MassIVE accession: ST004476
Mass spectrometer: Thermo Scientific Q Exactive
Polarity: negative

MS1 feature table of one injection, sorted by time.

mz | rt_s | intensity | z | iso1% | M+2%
203.960 | 63 | 4.5e4 | - | - | -
118.918 | 63 | 2.8e5 | - | - | -
116.025 | 64 | 4.7e4 | - | - | -
134.895 | 64 | 3.3e5 | - | - | -
119.077 | 64 | 9.5e4 | - | - | -
143.915 | 64 | 5.1e4 | - | - | -
498.930 | 65 | 1.2e5 | - | - | -
145.971 | 65 | 6.0e4 | - | - | -
668.281 | 65 | 5.3e4 | - | - | -
117.929 | 65 | 4.4e4 | - | - | -
676.108 | 67 | 1.3e5 | - | - | -
524.111 | 67 | 4.2e5 | 1 | 38 | -
598.130 | 67 | 4.2e5 | 1 | 44 | -
450.093 | 67 | 3.7e5 | - | - | -
672.149 | 67 | 3.0e5 | 1 | 65 | -
607.094 | 67 | 3.0e5 | - | - | -
135.045 | 67 | 2.8e5 | - | - | -
865.502 | 67 | 2.6e5 | 1 | 63 | -
671.107 | 67 | 1.7e5 | - | - | -
669.175 | 67 | 1.6e5 | - | - | -
746.167 | 67 | 1.5e5 | 1 | 67 | -
698.286 | 67 | 1.5e5 | - | - | -
423.074 | 67 | 1.4e5 | - | - | -
571.112 | 67 | 1.3e5 | - | - | -
507.085 | 67 | 1.2e5 | - | - | -
497.093 | 67 | 9.6e4 | - | - | -
420.965 | 67 | 8.8e4 | - | - | -
743.193 | 67 | 8.0e4 | - | - | -
433.066 | 68 | 4.6e5 | 1 | 25 | -
521.082 | 68 | 3.5e5 | 1 | 32 | -
443.247 | 68 | 2.9e5 | - | - | -
150.009 | 68 | 2.8e5 | - | - | -
265.075 | 68 | 2.0e5 | - | - | -
595.156 | 68 | 1.8e5 | - | - | -
447.118 | 68 | 1.6e5 | - | - | -
437.290 | 68 | 1.5e5 | - | - | -
521.137 | 68 | 1.5e5 | - | - | -
445.084 | 68 | 1.4e5 | - | - | -
436.272 | 68 | 1.4e5 | - | - | -
602.089 | 68 | 1.3e5 | - | - | -
557.097 | 68 | 1.3e5 | - | - | -
434.006 | 68 | 1.1e5 | - | - | -
417.596 | 68 | 8.6e4 | - | - | -
168.037 | 68 | 8.6e4 | - | - | -
403.306 | 68 | 4.3e5 | 1 | 23 | -
461.348 | 68 | 4.0e5 | - | - | -
415.306 | 68 | 3.3e5 | 1 | 34 | -
376.271 | 68 | 2.9e5 | - | - | -
74.990 | 68 | 2.8e5 | - | - | -
543.081 | 68 | 2.3e5 | - | - | -
247.170 | 68 | 1.9e5 | - | - | -
372.275 | 68 | 1.5e5 | - | - | -
507.030 | 68 | 1.4e5 | - | - | -
317.072 | 68 | 1.4e5 | - | - | -
461.291 | 68 | 1.4e5 | - | - | -
493.085 | 68 | 1.3e5 | - | - | -
463.095 | 68 | 1.3e5 | - | - | -
167.020 | 68 | 1.3e5 | - | - | -
451.306 | 68 | 1.3e5 | - | - | -
356.171 | 68 | 9.6e4 | - | - | -
581.049 | 68 | 9.5e4 | - | - | -
200.023 | 68 | 7.5e4 | - | - | -
301.166 | 69 | 4.3e5 | - | - | -
389.076 | 69 | 4.0e5 | - | - | -
337.205 | 69 | 3.1e5 | - | - | -
221.155 | 69 | 2.7e5 | - | - | -
491.358 | 69 | 2.5e5 | 1 | 36 | -
479.069 | 69 | 2.4e5 | - | - | -
667.532 | 69 | 2.3e5 | - | - | -
429.195 | 69 | 1.7e5 | - | - | -
413.291 | 69 | 1.7e5 | - | - | -
101.981 | 69 | 1.6e5 | - | - | -
381.232 | 69 | 1.5e5 | - | - | -
215.015 | 69 | 1.4e5 | - | - | -
92.022 | 69 | 1.4e5 | - | - | -
251.148 | 69 | 1.3e5 | - | - | -
349.055 | 69 | 1.2e5 | - | - | -
91.957 | 69 | 1.2e5 | - | - | -
431.032 | 69 | 1.2e5 | - | - | -
452.071 | 69 | 1.1e5 | - | - | -
183.984 | 69 | 9.5e4 | - | - | -
449.097 | 69 | 8.9e4 | - | - | -
476.192 | 69 | 4.3e5 | - | - | -
373.100 | 69 | 3.1e5 | - | - | -
433.011 | 69 | 2.1e5 | - | - | -
429.073 | 69 | 1.9e5 | - | - | -
375.025 | 69 | 1.9e5 | - | - | -
319.230 | 69 | 1.6e5 | - | - | -
329.270 | 69 | 1.6e5 | - | - | -
207.945 | 69 | 1.3e5 | - | - | -
316.057 | 69 | 1.2e5 | - | - | -
413.197 | 69 | 1.0e5 | - | - | -
321.063 | 69 | 1.0e5 | - | - | -
249.956 | 69 | 9.7e4 | - | - | -
445.199 | 70 | 3.8e5 | - | - | -
205.160 | 70 | 3.2e5 | - | - | -
449.173 | 70 | 2.6e5 | - | - | -
376.074 | 70 | 2.5e5 | - | - | -
436.291 | 70 | 2.3e5 | - | - | -
406.244 | 70 | 2.2e5 | - | - | -
249.149 | 70 | 2.1e5 | - | - | -
300.080 | 70 | 2.1e5 | - | - | -
243.053 | 70 | 2.0e5 | - | - | -
434.275 | 70 | 2.0e5 | - | - | -
305.049 | 70 | 1.7e5 | - | - | -
275.036 | 70 | 1.7e5 | - | - | -
397.227 | 70 | 1.6e5 | - | - | -
243.069 | 70 | 1.6e5 | - | - | -
321.044 | 70 | 1.4e5 | - | - | -
234.158 | 70 | 1.3e5 | - | - | -
449.043 | 70 | 1.2e5 | - | - | -
237.150 | 70 | 1.0e5 | - | - | -
435.045 | 70 | 1.0e5 | - | - | -
225.994 | 70 | 9.5e4 | - | - | -
514.018 | 70 | 7.4e4 | - | - | -
75.145 | 70 | 6.5e4 | - | - | -
365.342 | 71 | 4.5e5 | 1 | 23 | -
454.051 | 71 | 3.1e5 | - | - | -
466.302 | 71 | 2.9e5 | - | - | -
528.070 | 71 | 2.4e5 | - | - | -
302.055 | 71 | 2.0e5 | - | - | -
448.174 | 71 | 1.9e5 | - | - | -
405.285 | 71 | 1.6e5 | - | - | -
378.054 | 71 | 1.4e5 | - | - | -
375.079 | 71 | 1.4e5 | - | - | -
357.014 | 71 | 1.3e5 | - | - | -
376.115 | 71 | 1.2e5 | - | - | -
445.187 | 71 | 9.2e4 | - | - | -
317.054 | 71 | 8.9e4 | - | - | -
252.930 | 71 | 7.6e4 | - | - | -
217.976 | 71 | 1.8e5 | - | - | -
294.982 | 71 | 1.1e5 | - | - | -
311.295 | 72 | 3.0e5 | - | - | -
657.510 | 72 | 3.0e5 | - | - | -
243.899 | 72 | 1.8e5 | - | - | -
357.280 | 72 | 1.7e5 | - | - | -
377.003 | 72 | 1.4e5 | - | - | -
355.265 | 72 | 9.9e4 | - | - | -
309.280 | 72 | 3.8e5 | - | - | -
483.169 | 72 | 2.0e5 | - | - | -
439.999 | 72 | 1.6e5 | - | - | -
409.236 | 72 | 1.6e5 | - | - | -
840.575 | 72 | 1.3e5 | - | - | -
390.229 | 72 | 1.3e5 | - | - | -
864.575 | 72 | 9.0e4 | - | - | -
300.026 | 73 | 4.5e5 | - | - | -
380.032 | 73 | 4.3e5 | - | - | -
365.267 | 73 | 3.5e5 | - | - | -
148.952 | 73 | 3.2e5 | - | - | -
301.006 | 73 | 2.9e5 | - | - | -
633.510 | 73 | 2.9e5 | - | - | -
158.061 | 73 | 2.3e5 | - | - | -
611.525 | 73 | 2.3e5 | - | - | -
297.280 | 73 | 1.5e5 | - | - | -
273.127 | 73 | 1.4e5 | - | - | -
358.993 | 73 | 1.0e5 | - | - | -
202.051 | 73 | 8.2e4 | - | - | -
277.217 | 73 | 4.4e5 | - | - | -
226.061 | 73 | 3.7e5 | - | - | -
337.236 | 73 | 3.5e5 | - | - | -
341.269 | 73 | 2.8e5 | - | - | -
361.182 | 73 | 2.7e5 | - | - | -
227.059 | 73 | 2.3e5 | - | - | -
136.862 | 73 | 2.2e5 | - | - | -
187.007 | 73 | 1.5e5 | - | - | -
285.134 | 73 | 1.4e5 | - | - | -
168.989 | 73 | 1.1e5 | - | - | -
287.150 | 73 | 1.1e5 | - | - | -
282.153 | 74 | 4.4e5 | - | - | -
299.259 | 74 | 4.4e5 | - | - | -
241.217 | 74 | 4.1e5 | - | - | -
224.165 | 74 | 4.0e5 | - | - | -
299.201 | 74 | 4.0e5 | - | - | -
480.309 | 74 | 3.9e5 | - | - | -
322.184 | 74 | 3.8e5 | - | - | -
195.139 | 74 | 3.4e5 | - | - | -
555.273 | 74 | 3.2e5 | - | - | -
314.975 | 74 | 3.1e5 | - | - | -
626.346 | 74 | 2.6e5 | - | - | -
235.170 | 74 | 2.4e5 | - | - | -
227.165 | 74 | 2.3e5 | - | - | -
257.176 | 74 | 2.2e5 | - | - | -
452.278 | 74 | 2.1e5 | - | - | -
356.171 | 74 | 2.1e5 | - | - | -
320.169 | 74 | 2.1e5 | - | - | -
313.238 | 74 | 1.9e5 | - | - | -
524.278 | 74 | 1.8e5 | - | - | -
227.129 | 74 | 1.8e5 | - | - | -
258.153 | 74 | 1.7e5 | - | - | -
160.935 | 74 | 1.7e5 | - | - | -
599.320 | 74 | 1.6e5 | - | - | -
257.139 | 74 | 1.6e5 | - | - | -
236.105 | 74 | 1.6e5 | - | - | -
311.223 | 74 | 1.5e5 | - | - | -
295.228 | 74 | 1.4e5 | - | - | -
277.144 | 74 | 1.2e5 | - | - | -
226.007 | 74 | 1.2e5 | - | - | -
267.090 | 74 | 1.1e5 | - | - | -
239.092 | 74 | 9.4e4 | - | - | -
295.155 | 74 | 8.5e4 | - | - | -
512.268 | 75 | 3.2e5 | - | - | -
141.071 | 75 | 3.1e5 | - | - | -
202.091 | 75 | 3.0e5 | - | - | -
213.964 | 75 | 2.9e5 | - | - | -
241.144 | 75 | 2.7e5 | - | - | -
213.150 | 75 | 2.7e5 | - | - | -
295.609 | 75 | 2.2e5 | - | - | -
285.207 | 75 | 2.1e5 | - | - | -
270.207 | 75 | 2.0e5 | - | - | -
209.155 | 75 | 1.9e5 | - | - | -
259.118 | 75 | 1.8e5 | - | - | -
280.138 | 75 | 1.8e5 | - | - | -
270.171 | 75 | 1.8e5 | - | - | -
215.165 | 75 | 1.7e5 | - | - | -
279.614 | 75 | 1.7e5 | - | - | -
286.622 | 75 | 1.7e5 | - | - | -
229.144 | 75 | 1.6e5 | - | - | -
273.134 | 75 | 1.6e5 | - | - | -
215.129 | 75 | 1.5e5 | - | - | -
305.172 | 75 | 1.4e5 | - | - | -
210.150 | 75 | 1.2e5 | - | - | -
256.155 | 75 | 1.2e5 | - | - | -
97.066 | 75 | 1.2e5 | - | - | -
164.035 | 75 | 1.1e5 | - | - | -
227.092 | 75 | 1.0e5 | - | - | -
161.082 | 75 | 9.1e4 | - | - | -
159.939 | 75 | 8.7e4 | - | - | -
167.108 | 75 | 8.5e4 | - | - | -
217.108 | 75 | 8.0e4 | - | - | -
343.212 | 75 | 7.6e4 | - | - | -
243.160 | 75 | 3.3e5 | - | - | -
167.071 | 75 | 2.3e5 | - | - | -
214.145 | 75 | 2.0e5 | - | - | -
215.092 | 75 | 1.9e5 | - | - | -
173.082 | 75 | 1.8e5 | - | - | -
147.066 | 75 | 1.5e5 | - | - | -
201.113 | 75 | 1.5e5 | - | - | -
173.045 | 75 | 1.5e5 | - | - | -
333.091 | 75 | 1.3e5 | - | - | -
315.181 | 75 | 1.0e5 | - | - | -
127.076 | 75 | 1.0e5 | - | - | -
138.860 | 75 | 7.9e4 | - | - | -
117.929 | 75 | 7.4e4 | - | - | -
235.979 | 75 | 7.4e4 | - | - | -
170.082 | 75 | 7.2e4 | - | - | -
241.108 | 75 | 6.7e4 | - | - | -
145.050 | 76 | 3.8e5 | - | - | -
140.964 | 76 | 3.2e5 | - | - | -
171.066 | 76 | 3.1e5 | - | - | -
133.051 | 76 | 2.0e5 | - | - | -
183.066 | 76 | 1.6e5 | - | - | -
187.061 | 76 | 1.2e5 | - | - | -
231.087 | 76 | 1.0e5 | - | - | -
203.092 | 76 | 9.5e4 | - | - | -
189.077 | 76 | 8.0e4 | - | - | -
231.124 | 76 | 7.5e4 | - | - | -
138.988 | 76 | 5.8e4 | - | - | -
127.897 | 76 | 4.6e5 | - | - | -
313.946 | 76 | 9.6e4 | - | - | -
123.009 | 76 | 9.3e4 | - | - | -
158.989 | 76 | 9.2e4 | - | - | -
174.986 | 76 | 9.1e4 | - | - | -
316.979 | 76 | 8.5e4 | - | - | -
126.936 | 76 | 8.4e4 | - | - | -
180.923 | 76 | 7.2e4 | - | - | -
178.072 | 76 | 6.5e4 | - | - | -
202.026 | 77 | 4.1e5 | 1 | 17 | -
157.871 | 77 | 1.4e5 | - | - | -
220.996 | 77 | 1.2e5 | - | - | -
186.113 | 77 | 9.7e4 | - | - | -
272.935 | 77 | 8.8e4 | - | - | -
171.020 | 77 | 7.4e4 | - | - | -
330.032 | 77 | 7.2e4 | - | - | -
311.946 | 77 | 6.7e4 | - | - | -
278.000 | 77 | 6.6e4 | - | - | -
181.014 | 77 | 5.5e4 | - | - | -
220.082 | 77 | 5.3e4 | - | - | -
147.946 | 78 | 4.5e5 | - | - | -
299.006 | 78 | 3.3e5 | - | - | -
148.906 | 78 | 2.9e5 | - | - | -
114.936 | 78 | 2.4e5 | - | - | -
157.872 | 78 | 2.4e5 | - | - | -
283.028 | 78 | 2.4e5 | - | - | -
149.945 | 78 | 2.2e5 | - | - | -
103.957 | 78 | 1.4e5 | - | - | -
200.023 | 78 | 1.1e5 | - | - | -
161.045 | 78 | 1.1e5 | - | - | -
116.935 | 78 | 1.0e5 | - | - | -
106.986 | 78 | 9.8e4 | - | - | -
179.918 | 78 | 9.3e4 | - | - | -
159.869 | 78 | 9.3e4 | - | - | -
338.998 | 78 | 9.0e4 | - | - | -
143.035 | 78 | 8.2e4 | - | - | -
105.019 | 78 | 6.6e4 | - | - | -
194.906 | 78 | 6.6e4 | - | - | -
166.984 | 78 | 6.5e4 | - | - | -
127.051 | 78 | 6.0e4 | - | - | -
197.020 | 78 | 5.5e4 | - | - | -
224.803 | 78 | 5.1e4 | - | - | -
178.973 | 78 | 7.6e4 | - | - | -
118.970 | 78 | 6.5e4 | - | - | -
136.892 | 78 | 6.0e4 | - | - | -
78.959 | 78 | 5.9e4 | - | - | -
188.073 | 78 | 5.6e4 | - | - | -
99.926 | 79 | 3.4e5 | - | - | -
123.020 | 79 | 7.6e4 | - | - | -
159.015 | 79 | 7.1e4 | - | - | -
286.974 | 79 | 6.7e4 | - | - | -
359.014 | 79 | 5.4e4 | - | - | -
141.071 | 79 | 3.1e5 | - | - | -
256.995 | 79 | 2.3e5 | - | - | -
381.009 | 79 | 9.3e4 | - | - | -
312.945 | 79 | 7.4e4 | - | - | -
187.905 | 79 | 7.3e4 | - | - | -
238.969 | 79 | 7.3e4 | - | - | -
118.030 | 79 | 6.9e4 | - | - | -
328.984 | 79 | 6.1e4 | - | - | -
206.067 | 79 | 5.8e4 | - | - | -
161.036 | 79 | 4.9e4 | - | - | -
168.103 | 79 | 4.5e4 | - | - | -
143.915 | 80 | 3.5e5 | - | - | -
122.025 | 80 | 2.2e5 | - | - | -
235.953 | 80 | 9.2e4 | - | - | -
151.051 | 80 | 8.1e4 | - | - | -
365.031 | 80 | 8.0e4 | - | - | -
156.067 | 80 | 6.2e4 | - | - | -
140.035 | 80 | 5.6e4 | - | - | -
463.012 | 80 | 5.6e4 | - | - | -
89.051 | 80 | 5.1e4 | - | - | -
263.012 | 80 | 1.1e5 | - | - | -
128.072 | 80 | 1.1e5 | - | - | -
228.932 | 80 | 7.5e4 | - | - | -
101.981 | 80 | 6.0e4 | - | - | -
197.048 | 80 | 5.5e4 | - | - | -
155.083 | 80 | 5.1e4 | - | - | -
144.916 | 80 | 4.9e4 | - | - | -
176.983 | 80 | 4.7e4 | - | - | -
171.077 | 80 | 4.7e4 | - | - | -
90.971 | 81 | 9.8e4 | - | - | -
107.994 | 81 | 7.5e4 | - | - | -
322.967 | 81 | 6.9e4 | - | - | -
100.926 | 81 | 4.4e4 | - | - | -
75.029 | 82 | 5.6e4 | - | - | -
157.994 | 82 | 4.6e4 | - | - | -
77.013 | 82 | 4.4e4 | - | - | -
118.993 | 83 | 2.3e5 | - | - | -
235.974 | 83 | 1.2e5 | - | - | -
236.992 | 83 | 4.5e4 | - | - | -
232.975 | 83 | 8.7e4 | - | - | -
162.020 | 84 | 6.6e4 | - | - | -
119.025 | 84 | 5.2e4 | - | - | -
119.076 | 85 | 2.3e5 | - | - | -
130.059 | 85 | 7.4e4 | - | - | -
152.046 | 85 | 5.0e4 | - | - | -
113.025 | 85 | 2.1e5 | - | - | -
259.970 | 86 | 6.2e4 | - | - | -
188.905 | 86 | 6.0e4 | - | - | -
74.987 | 86 | 5.6e4 | - | - | -
112.015 | 86 | 8.5e4 | - | - | -
155.046 | 86 | 7.9e4 | - | - | -
301.981 | 86 | 7.0e4 | - | - | -
133.997 | 86 | 5.1e4 | - | - | -
92.011 | 87 | 1.3e5 | - | - | -
204.066 | 87 | 1.0e5 | - | - | -
149.047 | 87 | 6.4e4 | - | - | -
74.988 | 87 | 5.4e4 | - | - | -
162.042 | 87 | 5.1e4 | - | - | -
129.031 | 87 | 4.7e4 | - | - | -
159.056 | 87 | 1.6e5 | - | - | -
219.977 | 87 | 1.4e5 | - | - | -
242.007 | 87 | 9.6e4 | - | - | -
172.098 | 87 | 9.6e4 | - | - | -
138.031 | 87 | 6.5e4 | - | - | -
134.097 | 87 | 5.2e4 | - | - | -
286.003 | 87 | 5.2e4 | - | - | -
167.020 | 88 | 1.4e5 | - | - | -
76.012 | 88 | 1.2e5 | - | - | -
227.041 | 88 | 7.3e4 | - | - | -
205.035 | 88 | 6.1e4 | - | - | -
239.032 | 89 | 3.5e5 | - | - | -
172.040 | 89 | 2.0e5 | - | - | -
189.008 | 89 | 1.3e5 | - | - | -
167.037 | 89 | 5.9e4 | - | - | -
188.035 | 89 | 9.4e4 | - | - | -
305.023 | 89 | 9.0e4 | - | - | -
160.914 | 89 | 6.4e4 | - | - | -
146.997 | 89 | 5.1e4 | - | - | -
246.008 | 90 | 1.5e5 | - | - | -
169.017 | 90 | 1.4e5 | - | - | -
202.091 | 90 | 1.0e5 | - | - | -
107.036 | 90 | 7.9e4 | - | - | -
105.019 | 90 | 6.7e4 | - | - | -
154.990 | 90 | 4.7e4 | - | - | -
88.999 | 90 | 1.3e5 | - | - | -
150.056 | 90 | 6.8e4 | - | - | -
512.268 | 90 | 6.5e4 | - | - | -
108.996 | 90 | 4.9e4 | - | - | -
96.960 | 90 | 4.5e4 | - | - | -
115.004 | 91 | 2.5e5 | - | - | -
149.001 | 91 | 1.2e5 | - | - | -
